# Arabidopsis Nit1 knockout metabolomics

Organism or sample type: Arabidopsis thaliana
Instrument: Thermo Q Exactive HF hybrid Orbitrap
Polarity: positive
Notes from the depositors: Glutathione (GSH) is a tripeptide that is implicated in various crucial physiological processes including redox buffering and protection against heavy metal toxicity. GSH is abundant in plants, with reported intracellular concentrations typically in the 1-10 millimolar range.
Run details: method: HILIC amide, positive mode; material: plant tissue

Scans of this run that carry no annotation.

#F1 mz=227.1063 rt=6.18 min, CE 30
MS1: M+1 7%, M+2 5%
196.0640 100

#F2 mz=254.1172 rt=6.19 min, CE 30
59.0607 100

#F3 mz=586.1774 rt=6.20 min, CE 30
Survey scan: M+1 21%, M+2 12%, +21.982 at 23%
196.0640 100
391.1204 6

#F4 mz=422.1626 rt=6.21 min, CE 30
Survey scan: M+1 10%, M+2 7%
196.0640 100
227.1064 8

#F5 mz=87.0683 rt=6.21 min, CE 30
70.0653 100

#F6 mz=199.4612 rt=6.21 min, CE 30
71.0682 7
100.0758 33
101.0792 100
110.0075 10
115.0949 49
155.0365 13

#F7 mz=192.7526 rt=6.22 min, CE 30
161.0602 100

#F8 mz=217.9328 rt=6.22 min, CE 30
114.0914 65
145.0013 19
213.9170 100

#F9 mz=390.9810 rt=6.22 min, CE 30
196.0640 100

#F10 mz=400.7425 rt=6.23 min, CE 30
59.2638 85
78.6370 95
92.1607 95
129.4285 86
156.8658 94
162.6456 91
165.5245 88
224.1052 91
257.3643 89
270.3855 100

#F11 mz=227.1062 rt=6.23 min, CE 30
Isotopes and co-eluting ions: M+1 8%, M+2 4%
196.0641 100

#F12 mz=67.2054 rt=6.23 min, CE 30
52.1878 95
55.7352 100
57.7075 92
61.1343 95

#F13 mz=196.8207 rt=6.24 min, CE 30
100.0758 41
101.0791 100
115.0949 47
153.0408 18

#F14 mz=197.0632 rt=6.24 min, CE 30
100.0758 2
101.0791 5
115.0950 3
153.0412 1
197.0666 100

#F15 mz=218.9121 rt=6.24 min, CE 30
53.0389 10
95.0492 50
105.0447 33
141.0006 100

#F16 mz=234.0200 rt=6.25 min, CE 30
234.0199 100

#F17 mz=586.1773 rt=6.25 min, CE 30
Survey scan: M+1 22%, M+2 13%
196.0639 100
391.1205 7

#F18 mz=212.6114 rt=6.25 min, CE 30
69.5705 9
76.2108 9
112.3728 9
126.4593 10
151.1347 10
165.2004 10
196.0642 100

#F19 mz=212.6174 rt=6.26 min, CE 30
51.0789 6
53.6052 6
87.4658 6
104.5712 6
158.3338 6
196.0640 100

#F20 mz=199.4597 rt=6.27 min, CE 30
71.0683 8
100.0758 25
101.0792 100
110.0067 8
115.0949 52
155.0368 10

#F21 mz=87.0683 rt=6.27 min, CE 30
70.0653 100
70.4015 84

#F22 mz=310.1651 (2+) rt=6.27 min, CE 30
114.5652 4
251.0914 100
252.0948 8
310.1648 72
332.1254 11

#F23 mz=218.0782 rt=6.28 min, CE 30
114.0916 100

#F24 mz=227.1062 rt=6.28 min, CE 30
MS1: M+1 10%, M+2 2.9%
196.0640 100

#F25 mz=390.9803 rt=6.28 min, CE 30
196.0639 100

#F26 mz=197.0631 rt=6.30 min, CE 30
100.0758 2
101.0792 6
115.0950 3
153.0412 1
197.0669 100

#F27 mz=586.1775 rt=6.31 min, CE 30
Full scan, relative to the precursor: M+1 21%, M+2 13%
196.0640 100
391.1205 7

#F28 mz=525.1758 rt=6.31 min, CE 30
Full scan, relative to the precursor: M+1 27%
150.0551 89
168.0657 100
330.1187 8

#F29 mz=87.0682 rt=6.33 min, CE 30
69.0338 7
70.0288 9
70.0653 100

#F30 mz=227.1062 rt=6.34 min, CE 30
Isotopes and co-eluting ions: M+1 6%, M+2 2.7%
196.0640 100

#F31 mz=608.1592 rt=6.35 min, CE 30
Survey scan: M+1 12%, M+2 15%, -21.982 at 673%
218.0460 100
413.1025 6

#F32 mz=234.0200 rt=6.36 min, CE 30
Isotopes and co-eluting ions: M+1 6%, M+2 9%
218.0447 1
234.0200 100

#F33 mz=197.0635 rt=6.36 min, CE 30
100.0758 2
101.0792 5
115.0951 2
153.0411 1
197.0669 100

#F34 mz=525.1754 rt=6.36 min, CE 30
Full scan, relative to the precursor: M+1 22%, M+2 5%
150.0551 64
168.0657 100
330.1183 11

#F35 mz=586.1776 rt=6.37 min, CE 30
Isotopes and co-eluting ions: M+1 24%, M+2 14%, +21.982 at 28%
196.0640 100
391.1205 8

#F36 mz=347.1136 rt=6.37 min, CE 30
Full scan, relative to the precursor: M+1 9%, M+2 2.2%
152.0568 100
196.0641 5

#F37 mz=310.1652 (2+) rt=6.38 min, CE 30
58.0654 5
59.0733 13
92.5521 6
114.5653 12
126.0677 12
144.1020 7
229.1309 5
251.0915 100
252.0949 8
310.1649 88
332.1255 40
333.1292 4

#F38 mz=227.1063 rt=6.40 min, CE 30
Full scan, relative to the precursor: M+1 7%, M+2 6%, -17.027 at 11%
196.0640 100

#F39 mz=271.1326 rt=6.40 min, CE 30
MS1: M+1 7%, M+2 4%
58.0655 23
76.0758 93
196.0641 100

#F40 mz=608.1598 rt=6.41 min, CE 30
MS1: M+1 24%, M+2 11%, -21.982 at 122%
218.0460 100
413.1025 7

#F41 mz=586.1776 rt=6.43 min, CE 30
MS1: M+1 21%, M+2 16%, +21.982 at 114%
196.0640 100
234.0199 7
391.1246 7

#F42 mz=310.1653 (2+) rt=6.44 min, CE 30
58.0654 7
59.0733 17
92.5520 7
114.5654 18
126.0677 15
144.1024 7
170.0574 5
185.1415 4
229.1315 5
251.0916 90
252.0956 7
310.1652 100
332.1257 52
333.1295 6

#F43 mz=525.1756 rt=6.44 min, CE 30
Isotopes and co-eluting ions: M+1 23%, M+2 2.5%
150.0551 71
168.0657 100
330.1188 11

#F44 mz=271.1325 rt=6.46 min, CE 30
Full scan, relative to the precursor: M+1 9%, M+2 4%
58.0655 21
76.0758 92
196.0640 100

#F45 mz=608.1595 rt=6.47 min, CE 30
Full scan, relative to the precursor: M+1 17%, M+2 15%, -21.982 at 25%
218.0460 100
413.1025 7

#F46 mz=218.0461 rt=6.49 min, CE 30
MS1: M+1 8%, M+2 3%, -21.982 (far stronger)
114.0915 2
218.0461 100

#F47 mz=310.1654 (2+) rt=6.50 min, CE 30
58.0655 7
59.0733 16
92.5522 7
114.5655 15
126.0676 16
144.1022 8
167.0701 7
170.0576 5
185.1417 5
229.1319 6
251.0916 47
310.1653 100
332.1256 54
333.1281 8

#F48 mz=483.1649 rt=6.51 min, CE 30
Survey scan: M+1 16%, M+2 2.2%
108.0446 16
126.0551 100
288.1081 23

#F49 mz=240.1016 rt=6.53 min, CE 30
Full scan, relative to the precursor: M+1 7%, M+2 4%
194.0815 5
196.0641 100
240.1029 33

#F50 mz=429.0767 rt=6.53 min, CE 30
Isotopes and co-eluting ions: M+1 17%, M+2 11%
234.0200 100

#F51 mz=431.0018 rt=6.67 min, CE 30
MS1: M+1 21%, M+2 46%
84.9113 100

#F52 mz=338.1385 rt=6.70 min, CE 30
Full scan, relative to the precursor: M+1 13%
95.0605 4
125.0711 10
143.0817 100

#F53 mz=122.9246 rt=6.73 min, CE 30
52.0064 51
80.0495 69
96.0450 100

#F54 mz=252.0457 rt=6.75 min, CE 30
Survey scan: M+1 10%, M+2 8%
53.8508 50
105.0337 100
120.0874 45

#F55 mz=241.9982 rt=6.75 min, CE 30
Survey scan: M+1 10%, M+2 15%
215.3853 1
241.9981 100

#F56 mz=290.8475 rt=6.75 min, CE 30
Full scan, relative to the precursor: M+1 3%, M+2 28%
122.9246 100
206.8861 7

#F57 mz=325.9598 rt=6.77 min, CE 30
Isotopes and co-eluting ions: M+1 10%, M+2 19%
241.9981 100

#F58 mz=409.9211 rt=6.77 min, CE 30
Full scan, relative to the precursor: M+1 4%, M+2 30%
241.9981 100

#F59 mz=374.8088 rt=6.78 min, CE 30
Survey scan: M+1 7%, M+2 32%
122.9246 100
206.8860 47

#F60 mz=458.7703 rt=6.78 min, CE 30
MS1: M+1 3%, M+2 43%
122.9246 100
206.8861 58
290.8480 7

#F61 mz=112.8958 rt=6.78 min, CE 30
70.0654 52
84.0807 10
85.0760 5
96.0808 68
112.8958 100

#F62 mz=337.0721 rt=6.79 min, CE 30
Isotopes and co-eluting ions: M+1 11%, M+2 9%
273.0737 2
337.0720 100

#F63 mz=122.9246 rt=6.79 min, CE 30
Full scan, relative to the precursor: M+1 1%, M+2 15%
63.7664 98
73.7333 89
116.8800 100

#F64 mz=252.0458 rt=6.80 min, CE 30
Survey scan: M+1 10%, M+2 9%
63.1082 18
73.4186 20
77.4219 18
88.6514 18
104.8452 24
216.5203 100

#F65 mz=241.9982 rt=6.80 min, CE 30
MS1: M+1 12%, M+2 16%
92.8932 1
110.0603 2
218.0674 3
241.9981 100

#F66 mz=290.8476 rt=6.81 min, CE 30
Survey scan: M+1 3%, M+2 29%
122.9246 100
206.8861 9

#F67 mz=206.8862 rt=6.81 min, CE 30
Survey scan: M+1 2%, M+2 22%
122.9246 100

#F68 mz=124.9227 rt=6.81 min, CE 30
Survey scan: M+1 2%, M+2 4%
82.0649 100
94.9061 92

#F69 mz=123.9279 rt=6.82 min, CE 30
83.0602 100
93.0469 90

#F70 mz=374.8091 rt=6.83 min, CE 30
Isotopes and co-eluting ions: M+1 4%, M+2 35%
122.9246 100
206.8861 41

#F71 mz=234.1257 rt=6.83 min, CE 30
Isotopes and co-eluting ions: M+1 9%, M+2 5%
66.9172 13
69.0704 30
170.1012 31
217.0979 14
234.1255 100

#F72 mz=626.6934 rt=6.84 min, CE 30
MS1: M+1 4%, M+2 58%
122.9246 98
206.8861 100
290.8475 62

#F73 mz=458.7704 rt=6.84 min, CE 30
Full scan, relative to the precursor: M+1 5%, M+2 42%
122.9246 100
206.8861 54
290.8472 7

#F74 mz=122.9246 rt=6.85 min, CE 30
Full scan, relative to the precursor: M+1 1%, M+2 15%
55.2144 81
57.7059 98
71.2787 100
92.7920 91

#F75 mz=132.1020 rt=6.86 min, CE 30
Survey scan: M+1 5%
86.0965 100

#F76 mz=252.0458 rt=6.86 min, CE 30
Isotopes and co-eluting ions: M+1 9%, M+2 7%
53.1164 7
57.3386 7
72.8821 7
75.0288 7
84.6534 8
94.4832 7
126.6092 7
152.6198 8
212.8093 100

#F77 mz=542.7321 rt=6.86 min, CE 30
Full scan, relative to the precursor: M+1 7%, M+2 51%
122.9246 100
206.8861 91
290.8475 40

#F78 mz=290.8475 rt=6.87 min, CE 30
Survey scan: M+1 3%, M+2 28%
122.9246 100
206.8860 9

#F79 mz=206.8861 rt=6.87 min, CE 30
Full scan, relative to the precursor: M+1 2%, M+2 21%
122.9247 100

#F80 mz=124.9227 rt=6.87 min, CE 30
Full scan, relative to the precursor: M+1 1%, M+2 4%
66.6412 84
75.7288 78
78.8578 87
92.6355 100

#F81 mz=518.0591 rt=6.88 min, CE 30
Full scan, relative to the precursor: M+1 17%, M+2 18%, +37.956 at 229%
242.0612 7
276.0491 20
438.1021 100

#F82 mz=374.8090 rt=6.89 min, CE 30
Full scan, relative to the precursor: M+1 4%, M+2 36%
122.9246 100
206.8860 40

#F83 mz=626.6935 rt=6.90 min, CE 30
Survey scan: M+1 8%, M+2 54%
122.9246 100
206.8861 86
290.8475 58

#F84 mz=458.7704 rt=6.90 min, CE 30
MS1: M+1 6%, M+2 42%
122.9246 100
206.8861 55
290.8471 6

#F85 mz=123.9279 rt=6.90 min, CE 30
83.0603 100
89.8619 71

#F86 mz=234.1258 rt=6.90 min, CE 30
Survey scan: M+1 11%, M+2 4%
69.0701 20
89.0034 21
133.9620 20
234.1261 100

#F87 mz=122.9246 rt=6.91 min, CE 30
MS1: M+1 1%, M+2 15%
53.6628 100
103.1067 87
107.4951 90

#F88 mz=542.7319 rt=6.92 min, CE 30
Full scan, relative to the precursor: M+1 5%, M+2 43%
122.9246 100
206.8861 87
290.8474 33

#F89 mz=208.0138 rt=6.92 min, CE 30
86.0602 4
122.9246 100
123.9281 97
208.0139 18

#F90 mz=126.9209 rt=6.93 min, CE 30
50.0124 92
51.3920 100
51.8448 90
62.7501 100
101.0941 98

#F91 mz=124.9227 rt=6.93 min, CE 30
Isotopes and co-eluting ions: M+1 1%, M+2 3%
50.2063 98
52.9243 100
